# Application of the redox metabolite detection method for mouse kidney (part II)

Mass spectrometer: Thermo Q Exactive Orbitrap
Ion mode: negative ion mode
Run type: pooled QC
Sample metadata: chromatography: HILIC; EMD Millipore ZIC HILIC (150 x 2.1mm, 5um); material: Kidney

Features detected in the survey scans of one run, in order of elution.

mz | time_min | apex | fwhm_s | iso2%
145.123 | 11.55 | 9.4e4 | 61 | -
136.962 | 11.55 | 8.5e4 | 24 | -
353.005 | 11.57 | 2.7e5 | 12 | -
278.015 | 11.58 | 2.6e5 | 15 | -
189.088 | 11.58 | 2.0e5 | 15 | -
269.015 | 11.58 | 1.5e5 | 16 | -
260.125 | 11.58 | 1.5e5 | 16 | -
221.030 | 11.58 | 1.1e5 | 13 | -
256.977 | 11.58 | 8.8e4 | 23 | -
281.015 | 11.62 | 5.7e5 | 16 | -
265.020 | 11.62 | 2.5e5 | 17 | -
353.037 | 11.62 | 1.1e5 | 11 | -
210.972 | 11.65 | 7.9e5 | 20 | -
166.975 | 11.65 | 7.9e5 | 17 | -
200.965 | 11.65 | 6.0e5 | 13 | -
110.970 | 11.65 | 3.3e5 | 13 | -
89.991 | 11.65 | 2.1e5 | 15 | -
262.953 | 11.65 | 1.9e5 | 14 | -
150.963 | 11.65 | 1.3e5 | 13 | -
208.947 | 11.65 | 1.3e5 | 13 | -
140.978 | 11.65 | 1.0e5 | 41 | -
216.934 | 11.65 | 9.2e4 | 11 | -
90.992 | 11.65 | 8.3e4 | 15 | -
288.949 | 11.69 | 9.0e5 | 16 | -
394.965 | 11.69 | 3.1e5 | 4 | -
321.130 | 11.69 | 1.6e5 | 16 | -
255.985 | 11.69 | 1.4e5 | 20 | -
296.026 | 11.69 | 1.4e5 | 17 | -
228.921 | 11.69 | 8.7e4 | 13 | -
287.953 | 11.73 | 2.5e5 | 14 | -
270.939 | 11.73 | 2.4e5 | 14 | -
209.976 | 11.73 | 1.9e5 | 20 | -
186.965 | 11.73 | 1.2e5 | 20 | -
289.949 | 11.73 | 9.3e4 | 15 | -
293.534 | 11.73 | 7.9e4 | 13 | -
364.052 | 11.75 | 8.6e4 | 13 | -
135.971 | 11.76 | 6.5e5 | 15 | -
204.999 | 11.76 | 4.1e5 | 20 | -
588.076 | 11.76 | 2.5e5 | 15 | 4
216.981 | 11.76 | 2.4e5 | 22 | -
